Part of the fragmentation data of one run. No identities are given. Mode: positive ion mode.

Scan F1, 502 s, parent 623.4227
peaks = [(622.4199, 89), (623.4225, 100)]

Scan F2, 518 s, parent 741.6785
peaks = [(214.2521, 100), (215.2555, 50), (216.2591, 11)]

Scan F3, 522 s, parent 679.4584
peaks = [(679.4585, 100)]

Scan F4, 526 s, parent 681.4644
peaks = [(680.4612, 83), (681.4639, 100)]

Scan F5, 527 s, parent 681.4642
peaks = [(680.4615, 100), (680.5600, 3), (680.6066, 3), (681.4644, 98), (681.6099, 3)]

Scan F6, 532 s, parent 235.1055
peaks = [(111.0533, 18), (151.0387, 47), (152.0421, 2), (235.1057, 100)]

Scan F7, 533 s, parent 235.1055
peaks = [(111.0533, 18), (151.0387, 47), (152.0419, 2), (235.1056, 100)]

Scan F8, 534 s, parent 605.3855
peaks = [(605.3846, 100)]

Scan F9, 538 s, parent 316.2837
peaks = [(315.0188, 5), (315.1090, 15), (316.0300, 100), (316.0854, 17), (316.1172, 26), (316.2007, 8), (316.2963, 19)]

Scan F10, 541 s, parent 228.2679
peaks = [(227.0846, 3), (227.9991, 11), (228.0948, 18), (228.2350, 3), (228.2679, 100)]

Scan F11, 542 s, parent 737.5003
peaks = [(737.4992, 100)]

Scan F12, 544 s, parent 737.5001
peaks = [(737.4999, 100), (737.6131, 3)]

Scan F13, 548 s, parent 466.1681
peaks = [(233.0732, 5), (247.0895, 5), (261.1065, 4), (303.1516, 10), (341.0616, 3), (372.0795, 4), (382.1003, 7), (396.1004, 3), (420.1361, 14), (425.1381, 5), (438.1471, 100), (443.1523, 43), (461.1636, 52), (466.1703, 9)]

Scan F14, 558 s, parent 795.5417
peaks = [(795.5420, 100)]

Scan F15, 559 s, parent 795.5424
peaks = [(795.5410, 100)]

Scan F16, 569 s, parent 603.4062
peaks = [(561.3594, 1), (603.4064, 100)]

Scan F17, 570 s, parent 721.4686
peaks = [(721.4694, 100)]

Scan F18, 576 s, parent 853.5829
peaks = [(853.5828, 100)]

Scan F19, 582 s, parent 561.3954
peaks = [(561.4000, 100)]

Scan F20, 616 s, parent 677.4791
peaks = [(677.4792, 100)]

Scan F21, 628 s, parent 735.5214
peaks = [(735.5210, 100), (735.6322, 3), (735.6843, 3)]

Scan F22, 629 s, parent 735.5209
peaks = [(735.5209, 100), (735.6841, 3)]

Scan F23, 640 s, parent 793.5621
peaks = [(793.5623, 100)]

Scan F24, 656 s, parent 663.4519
peaks = [(133.9557, 4), (196.1346, 5), (292.8547, 5), (299.0876, 4), (423.3680, 5), (475.9015, 5), (483.4459, 5), (616.4435, 4), (663.4462, 100)]

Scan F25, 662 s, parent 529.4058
peaks = [(529.4053, 100)]

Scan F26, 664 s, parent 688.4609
peaks = [(54.0701, 20), (60.0877, 24), (89.0591, 28), (148.1740, 28), (253.0462, 28), (642.4440, 25), (688.4629, 100)]

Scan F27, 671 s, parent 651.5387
peaks = [(84.9988, 46), (89.0599, 61), (93.0698, 63), (95.0853, 70), (109.1015, 81), (129.0905, 47), (133.0860, 100), (135.1172, 50), (137.8885, 46), (153.0901, 46), (177.1269, 48), (258.9435, 46), (409.2926, 49), (644.2409, 51)]

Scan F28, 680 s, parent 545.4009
peaks = [(433.2544, 14), (434.2585, 3), (545.3965, 100)]

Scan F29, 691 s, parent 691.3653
peaks = [(82.1016, 1), (116.8444, 1), (157.8022, 1), (168.8652, 1), (250.1068, 1), (315.3936, 1), (317.8874, 1), (391.0443, 1), (417.2232, 1), (427.4257, 1), (571.4152, 3), (572.4150, 1), (686.7808, 1), (691.3645, 100)]

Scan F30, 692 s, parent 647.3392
peaks = [(97.0089, 1), (123.0322, 1), (177.1830, 1), (321.2363, 1), (380.8090, 1), (391.2076, 1), (468.9327, 1), (477.9861, 1), (489.3498, 1), (527.3876, 5), (553.4500, 1), (554.7216, 1), (633.4760, 1), (647.3393, 100)]

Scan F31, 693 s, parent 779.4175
peaks = [(87.9805, 1), (115.8599, 1), (129.0955, 1), (140.9190, 1), (153.0932, 1), (251.1976, 1), (368.2587, 1), (376.0121, 1), (458.7971, 1), (459.5204, 1), (659.4533, 2), (760.0705, 1), (762.7797, 1), (779.4153, 100)]

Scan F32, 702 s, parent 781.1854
peaks = [(50.9300, 4), (57.0120, 4), (115.0076, 5), (147.9497, 5), (354.6655, 6), (454.8883, 5), (493.0526, 5), (516.1668, 6), (580.4066, 6), (668.4113, 5), (781.1845, 100)]

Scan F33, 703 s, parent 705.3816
peaks = [(99.0269, 1), (170.1099, 1), (195.1007, 1), (210.0044, 1), (210.8385, 1), (227.1271, 1), (349.8164, 1), (392.1597, 1), (421.2197, 2), (453.4330, 1), (517.3820, 2), (533.3785, 2), (585.4338, 3), (705.3802, 100)]

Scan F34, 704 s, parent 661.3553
peaks = [(82.0261, 1), (97.9496, 1), (159.1171, 1), (170.1511, 1), (196.0574, 1), (276.7438, 1), (335.2200, 1), (365.3723, 1), (405.2288, 1), (411.0708, 1), (489.3519, 2), (503.2042, 1), (541.4062, 4), (661.3495, 100)]

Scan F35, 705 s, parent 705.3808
peaks = [(195.0979, 1), (284.9104, 1), (421.2205, 3), (517.3860, 1), (533.3782, 2), (585.4304, 4), (677.6163, 1), (705.3811, 100)]

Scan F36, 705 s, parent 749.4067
peaks = [(135.0538, 1), (140.9072, 2), (141.1519, 1), (157.9431, 1), (159.0000, 1), (169.0162, 1), (182.8394, 1), (191.0471, 1), (317.1664, 1), (341.2686, 2), (385.1778, 2), (413.8030, 1), (629.4465, 3), (749.4053, 100)]

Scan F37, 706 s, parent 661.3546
peaks = [(53.9323, 1), (66.9549, 1), (145.8282, 1), (148.9120, 1), (232.8197, 1), (250.8882, 1), (314.8616, 1), (405.2191, 1), (489.3543, 1), (490.3625, 1), (508.4086, 1), (509.1066, 1), (541.4067, 4), (661.3465, 100)]

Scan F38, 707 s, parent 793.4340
peaks = [(57.0713, 2), (58.0223, 2), (72.0588, 2), (123.1159, 2), (148.8318, 2), (148.8786, 2), (235.2954, 2), (293.0540, 2), (541.5234, 2), (542.0596, 2), (623.1755, 2), (651.3274, 2), (721.2077, 3), (793.4268, 100)]

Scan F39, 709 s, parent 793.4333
peaks = [(57.9335, 69), (66.0643, 63), (74.0106, 66), (109.1003, 72), (124.9693, 70), (134.1726, 73), (166.0964, 69), (261.8678, 72), (303.9367, 67), (341.2612, 72), (358.1541, 100), (433.1271, 67), (458.8792, 68), (475.5395, 73)]

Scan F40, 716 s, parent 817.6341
peaks = [(58.9560, 3), (125.9125, 3), (255.9526, 3), (274.8819, 3), (314.2029, 3), (399.1905, 7), (440.9207, 3), (441.2398, 15), (511.4626, 3), (523.4360, 3), (648.4466, 3), (668.9754, 4), (791.9851, 3), (817.6400, 100)]

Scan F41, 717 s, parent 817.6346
peaks = [(66.8899, 26), (109.1007, 28), (121.0999, 30), (143.8612, 28), (230.9789, 25), (255.0737, 32), (289.1571, 32), (399.1920, 58), (441.2360, 100), (468.4504, 28), (681.8242, 26)]

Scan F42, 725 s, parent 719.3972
peaks = [(144.9825, 2), (214.0720, 2), (289.3359, 2), (355.0876, 2), (357.1463, 6), (377.7371, 2), (381.1116, 2), (385.1775, 6), (409.1682, 2), (463.2998, 3), (599.0331, 2), (641.3121, 2), (670.7281, 2), (719.3884, 100)]

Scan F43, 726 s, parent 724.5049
peaks = [(439.2020, 12), (455.1975, 4), (493.2469, 4), (495.2652, 35), (511.2590, 92), (529.2662, 7), (549.3089, 6), (551.3237, 16), (567.3210, 100), (585.3318, 6), (605.3716, 6), (623.3841, 44), (661.4339, 4), (679.4397, 5)]

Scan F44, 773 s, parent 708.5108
peaks = [(80.0007, 5), (95.0630, 5), (107.0105, 8), (190.2017, 5), (229.2236, 6), (378.4229, 6), (495.2651, 100), (551.3275, 84), (607.3836, 33), (619.9266, 5)]

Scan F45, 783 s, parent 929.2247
peaks = [(73.0157, 5), (92.1226, 5), (119.9289, 5), (140.0325, 6), (176.1005, 6), (177.9176, 5), (206.2501, 5), (245.1313, 6), (267.7158, 6), (338.2420, 6), (567.0621, 6), (668.0174, 6), (831.6655, 6), (929.2225, 100)]

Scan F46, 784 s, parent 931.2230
peaks = [(54.0740, 4), (107.0709, 4), (118.1498, 4), (169.1939, 4), (251.0085, 5), (293.0618, 4), (341.0595, 5), (408.2579, 4), (931.2219, 100)]

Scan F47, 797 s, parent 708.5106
peaks = [(124.0753, 4), (140.9471, 5), (148.1125, 4), (193.1893, 4), (325.3088, 31), (332.4095, 4), (439.2028, 7), (456.0316, 5), (495.2648, 78), (513.5947, 4), (551.3271, 100), (607.3865, 34), (620.9161, 4), (663.4449, 7)]

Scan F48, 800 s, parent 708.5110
peaks = [(77.8966, 6), (163.1399, 5), (250.0693, 5), (325.3066, 15), (329.1826, 5), (380.7822, 5), (430.0066, 5), (439.2015, 10), (495.2643, 89), (551.3269, 100), (559.9847, 6), (572.2324, 4), (607.3904, 34), (687.9678, 5)]

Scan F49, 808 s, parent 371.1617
peaks = [(54.0014, 1), (117.1117, 2), (133.0857, 3), (144.8588, 2), (168.1342, 2), (204.9462, 2), (211.1340, 2), (294.0522, 2), (371.1617, 100)]

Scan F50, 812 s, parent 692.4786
peaks = [(169.8817, 4), (202.8104, 4), (217.7818, 4), (247.2753, 4), (260.7359, 4), (263.9965, 4), (336.6626, 4), (423.1689, 7), (479.2331, 86), (504.2119, 4), (535.2963, 100), (591.3578, 58), (647.4219, 19), (675.8785, 4)]

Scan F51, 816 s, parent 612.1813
peaks = [(91.0570, 40), (167.0552, 29), (239.0945, 52), (240.0961, 15), (241.0920, 24), (285.0090, 18), (299.0614, 39), (300.0615, 14), (301.0590, 31), (355.0695, 54), (356.0704, 35), (357.0672, 100), (375.0772, 18), (420.9924, 20)]

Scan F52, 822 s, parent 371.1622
peaks = [(64.9946, 1), (89.0596, 2), (133.0853, 2), (139.1272, 1), (252.8304, 1), (256.7735, 2), (275.0313, 1), (353.2832, 2), (356.9943, 2), (371.1620, 100)]

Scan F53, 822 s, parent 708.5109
peaks = [(66.8867, 5), (126.9847, 4), (282.3390, 5), (309.1865, 5), (371.7570, 4), (439.2013, 9), (454.2269, 4), (489.9393, 5), (495.2645, 100), (551.3265, 94), (599.5250, 5), (607.3895, 36), (625.8138, 4)]

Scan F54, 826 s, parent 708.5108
peaks = [(142.8251, 4), (210.2083, 4), (233.2247, 4), (301.8891, 4), (342.0556, 5), (439.2042, 5), (456.8828, 5), (495.2638, 96), (508.1579, 5), (550.4712, 5), (551.3268, 100), (607.3892, 29), (609.7530, 4), (692.4703, 6)]

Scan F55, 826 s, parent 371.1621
peaks = [(67.0857, 2), (76.1005, 2), (86.9522, 1), (90.9361, 1), (91.0225, 2), (109.1111, 2), (133.0849, 2), (183.2331, 1), (201.8645, 1), (281.1379, 1), (294.0526, 2), (306.6725, 1), (328.1007, 2), (371.1616, 100)]

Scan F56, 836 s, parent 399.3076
peaks = [(67.9477, 9), (184.9646, 6), (194.1053, 5), (199.0721, 22), (206.0403, 7), (220.0552, 8), (255.2116, 22), (271.3242, 5), (274.9447, 6), (276.7165, 8), (299.0046, 14), (341.0485, 6), (397.1110, 6), (399.3084, 100)]

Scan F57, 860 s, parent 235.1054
peaks = [(111.0532, 16), (113.9630, 2), (131.9739, 4), (151.0386, 47), (175.1473, 1), (235.1061, 100)]

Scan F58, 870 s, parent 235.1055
peaks = [(111.0531, 17), (131.9737, 3), (151.0384, 47), (235.1058, 100)]

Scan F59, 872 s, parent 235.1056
peaks = [(111.0531, 15), (113.9634, 1), (131.9736, 2), (151.0385, 44), (217.0857, 1), (217.1234, 2), (235.1059, 100)]

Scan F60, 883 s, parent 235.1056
peaks = [(111.0531, 16), (113.9636, 1), (131.9742, 2), (151.0385, 49), (217.1221, 2), (217.1590, 2), (235.1059, 100)]

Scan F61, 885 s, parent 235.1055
peaks = [(111.0532, 19), (131.9734, 1), (151.0386, 45), (217.1584, 2), (235.1060, 100)]

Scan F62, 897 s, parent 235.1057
peaks = [(111.0531, 18), (151.0385, 50), (217.1586, 2), (235.1059, 100)]

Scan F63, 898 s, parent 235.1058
peaks = [(111.0532, 18), (131.9747, 2), (151.0385, 47), (235.1060, 100)]

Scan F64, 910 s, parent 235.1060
peaks = [(111.0531, 17), (143.0829, 1), (151.0385, 46), (175.0749, 2), (179.1065, 2), (189.0906, 3), (191.1048, 1), (217.0846, 2), (217.1569, 1), (235.1061, 100)]

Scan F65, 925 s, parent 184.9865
peaks = [(67.9221, 28), (74.0256, 29), (74.0553, 33), (114.9563, 36), (115.8733, 27), (116.9707, 34), (129.0696, 33), (132.9666, 100), (139.0745, 33), (157.0652, 29), (157.1013, 94), (161.9696, 72), (167.0700, 35), (168.1013, 35)]

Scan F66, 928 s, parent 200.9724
peaks = [(60.0571, 26), (66.0914, 26), (121.8734, 32), (145.0635, 28), (145.1009, 37), (155.0260, 31), (173.0591, 61), (173.0953, 70), (173.1319, 59), (176.0618, 32), (177.0693, 100)]

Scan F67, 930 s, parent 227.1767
peaks = [(100.1117, 62), (117.1388, 2), (209.1646, 42), (227.1752, 100)]

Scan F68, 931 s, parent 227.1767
peaks = [(100.1117, 57), (209.1645, 41), (227.1750, 100)]

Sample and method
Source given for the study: environmental samples
Mass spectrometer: LTQ Orbitrap Elite
Material: sea spray aerosol on filter
Title: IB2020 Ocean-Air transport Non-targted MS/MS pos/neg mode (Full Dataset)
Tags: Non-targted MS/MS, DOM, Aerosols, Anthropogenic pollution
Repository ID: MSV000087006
